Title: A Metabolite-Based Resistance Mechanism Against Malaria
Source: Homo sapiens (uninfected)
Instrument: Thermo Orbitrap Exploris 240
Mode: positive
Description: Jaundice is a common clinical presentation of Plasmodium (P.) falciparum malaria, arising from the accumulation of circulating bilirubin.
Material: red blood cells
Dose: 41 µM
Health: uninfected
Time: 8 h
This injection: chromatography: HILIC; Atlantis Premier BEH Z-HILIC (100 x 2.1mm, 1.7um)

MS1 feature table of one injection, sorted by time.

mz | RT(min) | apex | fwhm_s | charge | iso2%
388.3165 | 6.99 | 7.1e4 | 23 | 1 | -
132.1019 | 7.02 | 4.3e5 | 6 | - | -
106.0861 | 7.02 | 3.5e5 | 11 | 1 | -
174.1071 | 7.02 | 8.7e4 | 5 | - | -
175.1438 | 7.03 | 3.6e5 | 8 | - | -
139.1228 | 7.05 | 3.0e5 | 17 | - | -
120.0838 | 7.07 | 2.9e5 | 5 | - | -
146.0810 | 7.08 | 3.4e5 | 10 | 1 | -
114.0660 | 7.08 | 2.6e5 | 13 | 1 | 84
196.0941 | 7.08 | 1.2e5 | 8 | - | -
121.0900 | 7.08 | 6.8e4 | 9 | - | -
74.0785 | 7.11 | 5.4e5 | 9 | - | -
158.0922 | 7.11 | 1.5e5 | 6 | - | -
170.9696 | 7.11 | 1.1e5 | 9 | - | -
160.0343 | 7.11 | 8.4e4 | 7 | - | -
71.0684 | 7.11 | 7.7e4 | 10 | - | -
278.1166 | 7.13 | 2.2e5 | 10 | 1 | -
117.0675 | 7.13 | 9.6e4 | 9 | - | -
116.0741 | 7.13 | 9.3e4 | 5 | - | -
116.0734 | 7.14 | 1.4e5 | 6 | - | -
203.2227 | 7.16 | 4.9e5 | 7 | - | -
146.1650 | 7.16 | 4.4e5 | 11 | - | -
284.2064 | 7.16 | 1.3e5 | 71 | - | -
228.1591 | 7.16 | 8.1e4 | 10 | 1 | -
186.9435 | 7.16 | 6.8e4 | 8 | - | -
241.1623 | 7.17 | 6.9e4 | 11 | - | -
494.8111 | 7.19 | 4.7e5 | 4 | - | -
195.1226 | 7.19 | 3.3e5 | 36 | - | -
72.0807 | 7.19 | 2.7e5 | 11 | - | -
470.8110 | 7.19 | 2.0e5 | 5 | - | -
511.8377 | 7.19 | 1.2e5 | 6 | - | -
114.0660 | 7.22 | 2.6e5 | 14 | - | -
64.0157 | 7.22 | 1.8e5 | 32 | - | -
143.1541 | 7.22 | 1.1e5 | 33 | - | -
145.1698 | 7.22 | 6.8e4 | 61 | - | -
170.1173 | 7.23 | 4.2e5 | 9 | 1 | -
184.0941 | 7.23 | 1.3e5 | 5 | - | -
494.8109 | 7.25 | 5.6e5 | 4 | - | -
130.1590 | 7.25 | 3.1e5 | 7 | - | -
470.8109 | 7.25 | 2.7e5 | 6 | - | -
83.0602 | 7.25 | 2.0e5 | 6 | 1 | -
162.1074 | 7.25 | 1.4e5 | 6 | - | -
393.3386 | 7.25 | 8.8e4 | 7 | - | -
146.1174 | 7.26 | 7.6e5 | 6 | 1 | -
194.1173 | 7.26 | 5.4e5 | 28 | - | -
139.1228 | 7.28 | 3.5e5 | 23 | - | -
184.0942 | 7.28 | 3.4e5 | 4 | 1 | -
75.0996 | 7.30 | 4.0e5 | 7 | - | -
64.0157 | 7.30 | 2.3e5 | 12 | - | -
511.8374 | 7.30 | 1.3e5 | 8 | - | -
492.8155 | 7.30 | 1.1e5 | 7 | - | -
166.0860 | 7.30 | 8.6e4 | 16 | - | -
146.1174 | 7.31 | 5.0e5 | 5 | - | -
130.1589 | 7.31 | 3.2e5 | 16 | 1 | -
163.1178 | 7.31 | 8.4e4 | 6 | - | -
163.1094 | 7.33 | 1.4e5 | 8 | - | -
132.1017 | 7.34 | 4.7e5 | 6 | - | -
184.0942 | 7.34 | 3.3e5 | 7 | 1 | -
184.9853 | 7.34 | 2.7e5 | 17 | - | -
240.1803 | 7.34 | 1.5e5 | 31 | - | -
117.1384 | 7.36 | 9.9e4 | 39 | - | -
165.0578 | 7.36 | 7.5e4 | 7 | - | -
157.1334 | 7.37 | 8.4e4 | 46 | - | -
189.1231 | 7.37 | 8.0e4 | 11 | - | -
113.1072 | 7.39 | 4.2e5 | 56 | - | -
115.1228 | 7.39 | 3.8e5 | 56 | 1 | -
215.1388 | 7.39 | 2.7e5 | 6 | 1 | -
184.1806 | 7.39 | 1.9e5 | 42 | - | -
100.1119 | 7.39 | 1.7e5 | 91 | - | -
114.0912 | 7.39 | 1.4e5 | 56 | - | -
125.9376 | 7.39 | 1.3e5 | 7 | - | -
217.1043 | 7.39 | 8.7e4 | 29 | - | -
144.1381 | 7.39 | 7.2e4 | 49 | - | -
305.1479 | 7.40 | 2.5e5 | 5 | - | -
102.1275 | 7.40 | 1.8e5 | 68 | - | -
182.1649 | 7.40 | 1.4e5 | 37 | - | -
143.1541 | 7.40 | 1.1e5 | 11 | - | -
307.1433 | 7.40 | 9.8e4 | 4 | - | -
146.1650 | 7.43 | 5.5e5 | 7 | 1 | -
75.0996 | 7.43 | 4.1e5 | 7 | - | -
83.0602 | 7.43 | 1.8e5 | 16 | - | -
188.1279 | 7.43 | 1.4e5 | 6 | - | -
258.8991 | 7.43 | 7.6e4 | 4 | - | -
203.2228 | 7.45 | 7.5e5 | 7 | 1 | -
246.0162 | 7.45 | 3.2e5 | 5 | - | -
202.1435 | 7.45 | 2.4e5 | 9 | - | -
368.2194 | 7.45 | 1.5e5 | 11 | 1 | -
230.1515 | 7.45 | 1.4e5 | 6 | - | -
248.0135 | 7.45 | 1.2e5 | 5 | - | -
246.1083 | 7.45 | 7.7e4 | 7 | - | -
102.0912 | 7.47 | 3.6e5 | 4 | - | -
85.0283 | 7.47 | 1.3e5 | 5 | - | -
323.2172 | 7.47 | 8.2e4 | 4 | - | -
315.1564 | 7.47 | 7.1e4 | 10 | - | -
277.1044 | 7.48 | 5.2e5 | 14 | 1 | 8
188.1010 | 7.48 | 5.1e5 | 4 | - | -
233.0783 | 7.48 | 4.6e5 | 10 | 1 | 7
140.9946 | 7.48 | 3.7e5 | 5 | - | -
284.0294 | 7.48 | 1.1e5 | 4 | - | -
289.1408 | 7.48 | 1.1e5 | 9 | - | -
143.1541 | 7.48 | 7.8e4 | 6 | - | -
415.2815 | 7.48 | 7.6e4 | 27 | - | -
357.2397 | 7.48 | 6.9e4 | 12 | 1 | -
190.1435 | 7.50 | 2.6e5 | 7 | 1 | -
165.0543 | 7.50 | 1.8e5 | 8 | - | -
321.1305 | 7.50 | 1.7e5 | 13 | - | -
347.1826 | 7.50 | 9.0e4 | 15 | - | -
459.3076 | 7.50 | 8.4e4 | 25 | 1 | -
409.1828 | 7.50 | 8.1e4 | 10 | - | -
279.1102 | 7.51 | 6.2e5 | 6 | 1 | 8
156.0420 | 7.51 | 1.3e5 | 11 | - | -
171.0745 | 7.51 | 7.7e4 | 6 | - | -
188.1010 | 7.53 | 6.4e5 | 5 | - | -
365.1567 | 7.53 | 9.0e4 | 29 | - | -
503.3337 | 7.53 | 7.4e4 | 25 | 1 | -
257.9926 | 7.54 | 4.7e5 | 12 | 1 | -
264.0127 | 7.54 | 1.7e5 | 12 | - | -
122.9208 | 7.59 | 1.5e5 | 4 | - | -
190.9117 | 7.59 | 1.2e5 | 32 | - | -
300.0839 | 7.62 | 3.1e5 | 4 | - | -
60.3037 | 7.62 | 1.9e5 | 6 | - | -
338.0397 | 7.62 | 1.3e5 | 4 | - | -
341.9538 | 7.62 | 7.7e4 | 12 | - | -
230.0786 | 7.64 | 4.5e5 | 6 | 1 | 8
208.8898 | 7.64 | 1.7e5 | 12 | - | -
425.9151 | 7.64 | 1.0e5 | 14 | 1 | 45
282.8156 | 7.64 | 9.0e4 | 15 | - | -
112.8955 | 7.65 | 2.1e5 | 19 | - | -
126.9205 | 7.65 | 2.0e5 | 12 | - | -
274.8730 | 7.67 | 5.0e5 | 30 | - | -
182.0575 | 7.67 | 2.1e5 | 6 | - | -
144.1017 | 7.67 | 2.0e5 | 6 | - | -
837.5937 | 7.67 | 1.5e5 | 11 | 1 | 46
448.7405 | 7.67 | 7.7e4 | 24 | - | -
546.7263 | 7.68 | 7.1e5 | 9 | 1 | 13
878.5751 | 7.68 | 4.0e5 | 12 | 1 | 85
378.8042 | 7.68 | 3.6e5 | 10 | - | -
714.6490 | 7.68 | 3.1e5 | 10 | 1 | 18
210.8818 | 7.68 | 3.0e5 | 12 | - | -
60.3037 | 7.68 | 2.9e5 | 6 | - | -
798.6103 | 7.68 | 2.2e5 | 10 | - | -
214.0837 | 7.68 | 2.2e5 | 6 | - | -
280.8181 | 7.68 | 1.6e5 | 18 | - | -
276.8710 | 7.68 | 1.0e5 | 31 | - | -
292.8341 | 7.68 | 1.0e5 | 9 | - | -
69.6328 | 7.68 | 9.6e4 | 8 | - | -
72.7122 | 7.68 | 8.4e4 | 11 | - | -
104.0704 | 7.68 | 8.4e4 | 6 | - | -
292.8357 | 7.68 | 7.3e4 | 10 | - | -
462.7652 | 7.70 | 7.3e5 | 9 | 1 | 11
630.6877 | 7.70 | 4.9e5 | 10 | 1 | 15
358.8342 | 7.70 | 1.9e5 | 31 | - | -
442.7954 | 7.70 | 1.8e5 | 29 | - | -
397.8131 | 7.70 | 1.4e5 | 4 | - | -
882.5714 | 7.70 | 1.2e5 | 10 | - | -
836.5944 | 7.70 | 1.1e5 | 6 | - | -
60.5258 | 7.70 | 1.0e5 | 9 | - | -
481.7743 | 7.70 | 7.4e4 | 6 | - | -
290.8573 | 7.71 | 3.5e5 | 11 | - | -
206.8907 | 7.71 | 1.5e5 | 10 | - | -
444.7934 | 7.71 | 7.9e4 | 18 | - | -
458.7858 | 7.71 | 7.5e4 | 6 | - | -
354.8160 | 7.71 | 7.2e4 | 26 | - | -
146.1649 | 7.76 | 4.0e5 | 4 | - | -
132.1017 | 7.81 | 4.9e5 | 39 | - | -
610.7176 | 7.81 | 1.0e5 | 28 | - | -
694.6789 | 7.81 | 7.3e4 | 12 | - | -
129.1384 | 7.81 | 7.2e4 | 31 | - | -
233.0782 | 7.82 | 4.5e5 | 19 | 1 | 8
177.1314 | 7.82 | 3.8e5 | 6 | 1 | -
526.7565 | 7.82 | 1.6e5 | 27 | - | -
156.0419 | 7.82 | 1.3e5 | 17 | - | -
177.1312 | 7.85 | 3.8e5 | 5 | 1 | -
114.0660 | 7.85 | 2.6e5 | 88 | 1 | -
202.1435 | 7.85 | 9.6e4 | 16 | - | -
190.1435 | 7.85 | 9.1e4 | 10 | - | -
163.1155 | 7.87 | 7.5e5 | 8 | 1 | -
103.0388 | 7.87 | 1.0e5 | 7 | - | -
210.0888 | 7.87 | 8.1e4 | 19 | - | -
315.1564 | 7.87 | 7.8e4 | 22 | 1 | -
231.0990 | 7.87 | 7.1e4 | 19 | - | -
113.1071 | 7.88 | 4.5e5 | 29 | - | -
182.0575 | 7.88 | 1.0e5 | 16 | - | -
266.1514 | 7.88 | 8.5e4 | 26 | - | -
194.1172 | 7.90 | 5.8e5 | 18 | - | -
189.0521 | 7.91 | 1.8e5 | 23 | - | -
166.0860 | 7.91 | 8.5e4 | 28 | - | -
139.1228 | 7.93 | 3.3e5 | 25 | - | -
144.1017 | 7.94 | 6.8e5 | 14 | 1 | -
258.8990 | 7.94 | 8.9e4 | 22 | - | -
264.8441 | 7.94 | 8.4e4 | 13 | - | -
146.1174 | 7.97 | 7.0e4 | 33 | - | -
230.0786 | 7.99 | 4.4e5 | 7 | 1 | 9
616.1756 | 7.99 | 7.2e4 | 32 | - | -
118.0861 | 8.02 | 5.5e5 | 28 | 1 | -
470.8110 | 8.05 | 1.0e5 | 8 | - | -
103.1228 | 8.05 | 7.6e4 | 29 | - | -
303.8834 | 8.05 | 7.1e4 | 4 | - | -
97.0758 | 8.07 | 8.7e4 | 34 | - | -
241.1544 | 8.08 | 7.7e5 | 26 | 1 | -
194.1173 | 8.10 | 4.9e5 | 6 | - | -
368.2193 | 8.10 | 2.1e5 | 31 | 1 | -
83.0602 | 8.11 | 1.9e5 | 106 | - | -
293.0630 | 8.11 | 1.9e5 | 5 | - | -
324.0775 | 8.11 | 1.3e5 | 7 | 1 | -
263.0824 | 8.13 | 4.6e5 | 7 | 1 | -
260.1061 | 8.13 | 7.9e4 | 12 | - | -
185.9831 | 8.14 | 1.4e5 | 30 | - | -
147.1683 | 8.16 | 1.2e5 | 30 | - | -
182.0576 | 8.16 | 9.9e4 | 10 | - | -
306.1512 | 8.16 | 8.7e4 | 20 | - | -
225.1265 | 8.18 | 7.6e4 | 28 | - | -
494.8111 | 8.19 | 2.5e5 | 4 | - | -
303.8835 | 8.19 | 1.1e5 | 5 | - | -
168.0687 | 8.19 | 1.0e5 | 32 | - | -
511.8376 | 8.19 | 9.4e4 | 5 | - | -
233.9819 | 8.19 | 8.8e4 | 9 | - | -
275.0085 | 8.19 | 8.1e4 | 10 | - | -
487.8377 | 8.19 | 7.9e4 | 13 | - | -
130.1588 | 8.21 | 3.3e5 | 28 | - | -
72.0807 | 8.21 | 3.2e5 | 34 | - | -
166.0859 | 8.21 | 8.0e4 | 23 | - | -
89.1071 | 8.21 | 6.8e4 | 25 | - | -
214.0838 | 8.22 | 1.6e5 | 8 | - | -
143.1541 | 8.22 | 1.4e5 | 32 | - | -
186.9807 | 8.22 | 1.2e5 | 30 | - | -
117.1384 | 8.22 | 1.2e5 | 31 | - | -
198.1098 | 8.22 | 1.1e5 | 7 | - | -
284.2065 | 8.22 | 7.4e4 | 22 | - | -
184.9853 | 8.24 | 3.2e5 | 30 | - | -
145.1697 | 8.24 | 6.9e4 | 32 | - | -
240.1803 | 8.25 | 8.8e4 | 22 | - | -
115.1228 | 8.27 | 4.9e5 | 30 | 1 | -
194.1173 | 8.27 | 4.9e5 | 11 | - | -
113.1072 | 8.27 | 4.9e5 | 8 | - | -
130.1589 | 8.27 | 3.5e5 | 4 | - | -
88.0755 | 8.27 | 2.9e5 | 35 | 1 | -
184.1806 | 8.27 | 2.4e5 | 32 | - | -
182.1649 | 8.27 | 2.1e5 | 31 | - | -
114.0912 | 8.27 | 1.6e5 | 32 | 1 | -
112.8955 | 8.27 | 9.8e4 | 7 | - | -
156.1493 | 8.27 | 9.7e4 | 28 | - | -
157.1333 | 8.27 | 9.4e4 | 32 | - | -
75.0996 | 8.28 | 5.7e5 | 7 | 1 | -
162.1123 | 8.28 | 3.5e5 | 7 | - | -
239.1487 | 8.28 | 2.6e5 | 31 | - | -
195.1226 | 8.28 | 2.5e5 | 32 | 1 | -
375.3213 | 8.28 | 2.0e5 | 4 | 1 | -
651.1448 | 8.28 | 1.9e5 | 3 | - | -
90.0911 | 8.28 | 1.3e5 | 39 | - | -
256.1752 | 8.28 | 1.1e5 | 31 | - | -
300.2013 | 8.28 | 9.9e4 | 33 | 1 | -
393.3387 | 8.28 | 9.9e4 | 4 | 1 | -
172.1330 | 8.28 | 9.1e4 | 35 | - | -
273.1384 | 8.28 | 8.9e4 | 7 | - | -
228.1956 | 8.28 | 8.4e4 | 11 | - | -
74.0977 | 8.28 | 7.8e4 | 10 | - | -
69.0446 | 8.28 | 7.3e4 | 40 | - | -
204.1227 | 8.28 | 6.9e4 | 33 | - | -
160.0966 | 8.30 | 1.6e5 | 10 | - | -
262.1283 | 8.30 | 1.6e5 | 6 | 1 | -
188.1278 | 8.30 | 8.6e4 | 35 | - | -
733.9954 | 8.30 | 8.2e4 | 5 | - | -
731.9983 | 8.30 | 7.1e4 | 4 | - | -
344.2275 | 8.30 | 7.0e4 | 32 | - | -
287.0438 | 8.33 | 1.1e5 | 6 | - | -
711.0690 | 8.35 | 7.2e5 | 6 | 1 | -
717.0601 | 8.35 | 3.9e5 | 6 | 1 | 37
709.0719 | 8.35 | 3.8e5 | 7 | 1 | -
285.0467 | 8.35 | 2.0e5 | 6 | - | -
338.0499 | 8.35 | 1.4e5 | 6 | - | -
177.0433 | 8.35 | 1.1e5 | 7 | - | -
340.0469 | 8.35 | 1.1e5 | 5 | - | -
283.0497 | 8.35 | 1.0e5 | 6 | - | -
179.0403 | 8.35 | 9.8e4 | 6 | - | -
707.0748 | 8.35 | 8.7e4 | 5 | - | -
82.9447 | 8.38 | 3.0e5 | 3 | - | -
718.0212 | 8.38 | 1.8e5 | 4 | - | -
716.0243 | 8.38 | 1.6e5 | 4 | - | -
720.0184 | 8.38 | 1.5e5 | 4 | - | -
722.0155 | 8.38 | 8.0e4 | 4 | - | -
714.0275 | 8.38 | 7.9e4 | 4 | - | -
290.0021 | 8.38 | 7.5e4 | 4 | - | -
90.9762 | 8.39 | 2.6e5 | 4 | - | -
70.0650 | 8.39 | 7.8e4 | 55 | - | -
720.9796 | 8.39 | 7.3e4 | 3 | - | -
752.7090 | 8.41 | 1.1e5 | 4 | - | -
750.7118 | 8.41 | 9.6e4 | 4 | - | -
754.7059 | 8.41 | 9.5e4 | 4 | - | -
96.9216 | 8.41 | 9.3e4 | 7 | - | -
316.7759 | 8.42 | 6.1e5 | 4 | - | -
312.7819 | 8.42 | 5.7e5 | 4 | - | -
430.6959 | 8.42 | 4.5e5 | 4 | - | -
432.6930 | 8.42 | 4.3e5 | 4 | - | -
138.9063 | 8.42 | 4.1e5 | 5 | - | -
256.8204 | 8.42 | 4.0e5 | 4 | - | -
140.9033 | 8.42 | 3.3e5 | 5 | - | -
254.8234 | 8.42 | 3.3e5 | 4 | - | -
200.8589 | 8.42 | 2.8e5 | 5 | - | -
372.7374 | 8.42 | 2.7e5 | 4 | - | -
148.9351 | 8.42 | 2.6e5 | 5 | - | -
434.6900 | 8.42 | 2.3e5 | 4 | - | -
258.8174 | 8.42 | 2.1e5 | 5 | - | -
374.7345 | 8.42 | 2.0e5 | 4 | - | -
428.6990 | 8.42 | 2.0e5 | 4 | - | -
318.7730 | 8.42 | 1.9e5 | 4 | - | -
762.6196 | 8.42 | 1.3e5 | 3 | - | -
757.6640 | 8.42 | 1.3e5 | 4 | - | -
767.5747 | 8.42 | 1.3e5 | 3 | - | -
772.5305 | 8.42 | 1.1e5 | 4 | - | -
370.7403 | 8.42 | 1.1e5 | 4 | - | -
765.5779 | 8.42 | 1.1e5 | 3 | - | -
759.6610 | 8.42 | 1.0e5 | 4 | - | -
769.5719 | 8.42 | 1.0e5 | 3 | - | -
760.6224 | 8.42 | 9.7e4 | 3 | - | -
755.6673 | 8.42 | 8.6e4 | 4 | - | -
764.6165 | 8.42 | 7.8e4 | 3 | - | -
129.1021 | 8.42 | 7.0e4 | 28 | - | -
324.8076 | 8.44 | 6.4e5 | 4 | - | -
322.8106 | 8.44 | 4.5e5 | 4 | - | -
326.8047 | 8.44 | 3.1e5 | 4 | - | -
440.7247 | 8.44 | 3.0e5 | 4 | - | -
382.7661 | 8.44 | 3.0e5 | 4 | - | -
490.6516 | 8.44 | 2.2e5 | 3 | - | -
442.7217 | 8.44 | 2.1e5 | 4 | - | -
488.6544 | 8.44 | 2.1e5 | 3 | - | -
384.7633 | 8.44 | 1.7e5 | 4 | - | -
380.7691 | 8.44 | 1.6e5 | 4 | - | -
492.6485 | 8.44 | 1.4e5 | 3 | - | -
121.9742 | 8.44 | 1.3e5 | 7 | - | -
376.7315 | 8.44 | 8.9e4 | 4 | - | -
64.0143 | 8.44 | 7.8e4 | 9 | - | -
436.6872 | 8.44 | 7.7e4 | 4 | - | -
780.4438 | 8.44 | 7.3e4 | 4 | - | -
402.8237 | 8.45 | 7.5e5 | 5 | - | -
400.8267 | 8.45 | 7.0e5 | 5 | - | -
332.8394 | 8.45 | 6.1e5 | 4 | - | -
334.8365 | 8.45 | 5.6e5 | 4 | - | -
392.7950 | 8.45 | 4.9e5 | 4 | - | -
276.8779 | 8.45 | 4.8e5 | 5 | - | -
390.7980 | 8.45 | 3.5e5 | 4 | - | -
460.7823 | 8.45 | 3.4e5 | 4 | - | -
528.7695 | 8.45 | 3.1e5 | 4 | - | -
450.7534 | 8.45 | 2.7e5 | 4 | - | -
458.7853 | 8.45 | 2.7e5 | 4 | - | -
526.7724 | 8.45 | 2.6e5 | 4 | - | -
518.7407 | 8.45 | 2.5e5 | 4 | - | -
404.8208 | 8.45 | 2.2e5 | 5 | - | -
336.8335 | 8.45 | 2.2e5 | 4 | - | -
394.7919 | 8.45 | 2.1e5 | 4 | - | -
194.1148 | 8.45 | 2.0e5 | 15 | 1 | -
264.8521 | 8.45 | 1.9e5 | 4 | - | -
266.8491 | 8.45 | 1.9e5 | 5 | - | -
150.9321 | 8.45 | 1.9e5 | 6 | - | -
586.7280 | 8.45 | 1.8e5 | 4 | - | -
140.0680 | 8.45 | 1.7e5 | 3 | - | -
462.7793 | 8.45 | 1.6e5 | 4 | - | -
305.1565 | 8.45 | 1.6e5 | 15 | - | -
250.1773 | 8.45 | 1.6e5 | 4 | - | -
210.8877 | 8.45 | 1.5e5 | 6 | - | -
530.7664 | 8.45 | 1.5e5 | 5 | - | -
472.8079 | 8.45 | 1.4e5 | 4 | - | -
654.7154 | 8.45 | 1.3e5 | 3 | - | -
598.7537 | 8.45 | 1.2e5 | 4 | - | -
520.7378 | 8.45 | 1.1e5 | 5 | - | -
588.7248 | 8.45 | 1.1e5 | 4 | - | -
516.7435 | 8.45 | 1.1e5 | 4 | - | -
278.8750 | 8.45 | 9.8e4 | 5 | - | -
129.1384 | 8.45 | 9.2e4 | 13 | - | -
209.1701 | 8.45 | 7.6e4 | 6 | - | -
148.9350 | 8.47 | 6.5e5 | 5 | - | -
470.8110 | 8.47 | 5.0e5 | 5 | - | -
468.8141 | 8.47 | 4.4e5 | 5 | - | -
315.0956 | 8.47 | 4.3e5 | 4 | - | -
536.8013 | 8.47 | 4.2e5 | 4 | - | -
538.7982 | 8.47 | 4.0e5 | 5 | - | -
226.9453 | 8.47 | 3.6e5 | 7 | - | -
606.7853 | 8.47 | 2.9e5 | 5 | - | -
604.7886 | 8.47 | 2.4e5 | 5 | - | -
672.7758 | 8.47 | 2.3e5 | 4 | - | -
674.7729 | 8.47 | 2.1e5 | 5 | - | -
596.7568 | 8.47 | 2.1e5 | 4 | - | -
594.7597 | 8.47 | 1.7e5 | 4 | - | -
352.2453 | 8.47 | 1.5e5 | 4 | - | -
740.7629 | 8.47 | 1.5e5 | 5 | - | -
414.8495 | 8.47 | 1.5e5 | 5 | - | -
662.7468 | 8.47 | 1.4e5 | 4 | - | -
664.7440 | 8.47 | 1.4e5 | 4 | - | -
346.8624 | 8.47 | 1.4e5 | 6 | - | -
742.7604 | 8.47 | 1.4e5 | 4 | - | -
540.7951 | 8.47 | 1.2e5 | 4 | - | -
482.8364 | 8.47 | 9.9e4 | 5 | - | -
608.7827 | 8.47 | 9.6e4 | 4 | - | -
732.7309 | 8.47 | 9.3e4 | 4 | - | -
808.7497 | 8.47 | 9.0e4 | 4 | - | -
810.7472 | 8.47 | 8.5e4 | 4 | - | -
550.8239 | 8.47 | 8.4e4 | 4 | - | -
487.3595 | 8.47 | 7.8e4 | 8 | - | -
730.7344 | 8.47 | 7.7e4 | 4 | - | -
389.2504 | 8.47 | 7.6e4 | 13 | - | -
